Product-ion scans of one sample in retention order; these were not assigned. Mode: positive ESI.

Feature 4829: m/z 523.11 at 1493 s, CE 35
347.14	100

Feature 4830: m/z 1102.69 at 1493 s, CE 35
1084.74	29
1083.65	19
1074.62	4
1044.48	24
1043.36	11
989.50	3
971.33	4
893.42	4
892.43	15
891.49	7
874.75	3
835.36	3
746.33	5
745.25	4
666.35	53
665.31	100
648.34	18
647.26	30
633.43	4
608.41	6
607.45	11
598.34	3
504.22	6
487.40	5
486.35	22
485.29	22
372.36	4
339.26	5

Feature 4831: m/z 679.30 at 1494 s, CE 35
661.30	18
660.49	6
647.31	100
643.23	54
629.30	17
619.29	5
611.19	7
603.16	5
587.29	2
526.22	2
524.30	2
522.24	83
508.04	10
490.29	14
464.28	16
401.18	3
371.32	2
357.13	3
315.15	2

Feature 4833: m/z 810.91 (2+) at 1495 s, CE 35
1222.60	5
1221.55	11
1166.66	2
1165.50	13
1164.51	24
1136.54	2
1066.59	5
1065.51	13
995.53	4
994.50	6
801.73	5
794.06	6
793.19	14
788.54	13
787.86	15
737.02	74
736.40	100
727.72	6
723.46	3
722.61	21
680.51	37
679.88	42
667.04	2
666.03	16
609.39	2
555.27	3
538.41	2
308.24	4

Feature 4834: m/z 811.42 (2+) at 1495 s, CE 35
1223.66	2
1222.66	8
1221.63	4
1166.57	6
1165.56	18
1164.59	11
1066.53	9
1065.50	5
995.53	5
994.57	3
801.86	5
793.70	13
789.03	10
788.29	21
737.51	34
736.74	100
728.15	8
723.06	16
722.36	4
681.42	3
680.57	42
679.95	33
671.63	3
666.85	5
666.18	15
456.25	3
308.25	2

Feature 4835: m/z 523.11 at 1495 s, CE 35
347.12	100

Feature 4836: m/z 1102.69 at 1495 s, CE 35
1084.74	35
1083.99	15
1044.49	29
1043.79	9
989.51	6
971.59	8
893.47	9
892.56	14
891.75	5
834.03	5
746.22	3
745.20	4
713.41	3
666.30	100
665.28	90
648.36	36
647.25	23
633.46	3
619.11	3
608.32	9
607.24	7
599.39	5
515.36	3
504.37	4
487.29	7
486.27	23
485.41	18
339.30	4

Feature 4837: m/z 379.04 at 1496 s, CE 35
311.04	100
310.13	36

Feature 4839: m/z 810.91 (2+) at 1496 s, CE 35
1358.69	3
1223.65	3
1222.66	7
1221.54	12
1166.54	5
1165.50	15
1164.51	26
1066.59	7
1065.49	13
994.52	9
801.70	5
793.76	12
792.81	5
788.13	29
780.05	3
737.02	82
736.42	100
728.20	4
727.48	4
723.58	4
722.64	30
680.94	9
680.02	84
666.46	11
665.85	14
456.27	4
439.37	3
308.14	3

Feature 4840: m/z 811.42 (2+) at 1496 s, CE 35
1223.47	3
1222.56	6
1221.54	3
1166.61	4
1165.58	15
1164.57	13
1066.56	3
1065.46	6
995.46	2
994.41	3
802.09	3
793.96	4
793.28	8
789.15	3
788.31	19
737.64	24
736.76	100
728.61	3
727.71	2
723.08	11
722.46	3
681.63	3
680.54	41
679.80	17
666.97	3
666.14	13
439.18	2

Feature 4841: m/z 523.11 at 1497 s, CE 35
347.10	100

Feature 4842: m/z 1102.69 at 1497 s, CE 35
1084.63	30
1083.59	17
1074.69	2
1044.52	13
1043.39	10
989.54	3
988.42	3
971.49	4
970.49	4
893.27	4
892.46	9
891.47	6
874.34	3
834.41	4
666.30	53
665.28	100
648.42	18
647.30	27
632.33	4
608.38	6
607.33	7
598.43	3
514.34	3
504.27	4
486.25	16
485.31	21
372.30	3
339.13	6

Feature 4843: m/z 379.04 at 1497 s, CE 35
310.98	100
309.99	31

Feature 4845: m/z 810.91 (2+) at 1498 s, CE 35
1222.58	3
1221.55	7
1165.56	6
1164.56	14
1066.59	4
1065.47	8
994.44	4
801.74	4
794.02	4
793.27	9
788.14	16
737.54	10
736.57	100
727.73	6
722.70	10
680.94	4
680.05	46
667.02	2
666.14	10
308.21	3

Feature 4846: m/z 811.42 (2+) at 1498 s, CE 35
1222.68	4
1221.59	6
1166.63	3
1165.51	10
1164.53	16
1066.52	5
1065.49	5
995.43	2
994.43	4
801.88	7
793.48	9
789.02	4
788.20	18
737.54	17
736.67	100
727.69	3
723.05	11
722.41	4
681.08	9
680.15	47
667.12	2
666.12	10
308.25	2

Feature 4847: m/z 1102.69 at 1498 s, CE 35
1084.46	66
1074.56	5
1044.57	25
1043.83	12
989.50	8
971.58	7
970.71	4
893.54	12
892.54	14
891.58	8
875.55	4
874.82	5
860.30	5
666.39	100
665.27	99
648.41	36
647.34	30
633.24	5
620.49	4
608.41	10
607.23	11
598.33	5
505.32	5
504.27	8
487.33	6
486.23	26
485.31	23
339.12	10

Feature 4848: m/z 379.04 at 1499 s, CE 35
311.01	100
310.02	28

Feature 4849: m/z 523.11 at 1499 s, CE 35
347.17	100

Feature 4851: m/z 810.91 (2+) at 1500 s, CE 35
1222.65	6
1221.66	13
1166.56	3
1165.57	17
1164.52	26
1066.44	9
1065.53	9
995.63	3
994.54	6
801.70	8
794.19	6
793.31	11
789.08	3
788.44	17
787.82	21
737.12	89
736.33	100
728.13	6
727.39	4
722.73	22
681.00	6
680.14	88
667.01	4
666.01	20
555.26	4
456.17	4
439.21	3
308.29	6

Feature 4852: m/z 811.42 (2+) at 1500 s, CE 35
1222.64	5
1221.60	5
1166.57	4
1165.56	9
1164.56	13
1066.50	3
1065.54	6
995.44	2
994.44	2
801.89	9
793.53	8
789.17	5
788.10	15
737.53	17
736.67	100
727.70	3
723.63	3
722.63	12
681.02	11
680.12	39
666.59	7
665.88	7
626.37	2
456.22	3
308.26	2

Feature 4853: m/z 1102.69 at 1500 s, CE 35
1084.70	40
1083.63	20
1074.62	5
1044.45	19
1043.50	8
989.49	4
971.54	11
970.51	6
893.60	4
892.45	15
891.49	8
875.17	4
834.18	4
745.63	4
666.34	79
665.33	100
648.32	26
647.37	29
632.39	4
608.44	9
607.35	7
514.32	5
504.25	4
487.49	4
486.46	16
485.35	29
391.39	5
339.23	7

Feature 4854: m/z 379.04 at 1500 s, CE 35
311.05	100
310.12	36

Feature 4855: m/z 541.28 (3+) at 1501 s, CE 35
737.49	30
736.75	100
680.45	4
626.38	3
583.16	2
525.74	5
509.87	8
498.61	3
491.57	10

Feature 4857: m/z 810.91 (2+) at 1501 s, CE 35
1222.59	4
1221.52	5
1165.57	8
1164.57	18
1066.53	4
1065.51	8
994.48	3
801.60	4
793.66	8
788.99	4
788.16	17
737.45	9
736.60	100
728.11	3
727.47	3
723.02	6
722.35	7
680.90	4
680.09	52
666.60	7
665.81	7
538.48	2
308.33	3

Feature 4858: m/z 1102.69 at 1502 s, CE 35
1084.78	31
1084.12	16
1074.63	3
1044.37	30
1043.54	4
989.45	6
971.42	4
893.47	7
892.50	8
891.70	4
835.37	5
834.35	5
746.38	4
666.29	100
665.26	80
648.40	31
647.24	30
632.49	3
608.30	5
607.37	7
536.49	3
505.22	4
504.19	5
487.37	6
486.28	20
485.29	22
391.29	4
339.10	7

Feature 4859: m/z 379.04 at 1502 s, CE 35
311.09	100
309.98	32

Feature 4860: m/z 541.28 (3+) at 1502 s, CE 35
736.86	100
680.46	5
525.62	5
509.89	9
497.80	3
491.66	14

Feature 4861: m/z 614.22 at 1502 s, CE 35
605.63	16
600.26	11
597.08	27
596.46	100
587.92	8
582.49	17
581.25	16
574.44	10
540.88	10
539.42	24
497.97	8
472.05	21
452.33	20
451.61	22
450.55	11
448.32	11
440.38	12
439.35	8
438.14	14
436.25	7
401.40	16
400.30	8
399.29	24
398.36	7
370.42	10
369.39	14
368.26	9
365.16	7

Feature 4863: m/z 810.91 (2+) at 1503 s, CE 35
1222.57	5
1221.52	8
1166.55	2
1165.49	11
1164.55	18
1066.43	5
1065.45	7
995.48	3
994.35	3
801.70	5
794.03	3
793.22	9
788.91	2
788.11	15
737.46	8
736.60	100
727.76	6
723.17	8
722.43	6
680.52	26
679.80	29
666.10	11
538.29	2
439.20	3
308.23	2

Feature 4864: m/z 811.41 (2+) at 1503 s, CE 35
1222.66	8
1221.51	7
1166.64	6
1165.49	17
1164.54	18
1067.55	5
1066.52	7
1065.50	8
994.45	3
802.60	3
801.90	4
794.15	7
793.37	6
789.50	3
788.44	28
737.98	5
737.11	100
736.43	51
728.05	7
723.63	6
722.77	13
681.06	15
680.20	61
667.17	4
666.16	15
657.97	3
538.05	3
308.33	3

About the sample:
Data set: Comparison of leaf metabolites among spinach varieties 2
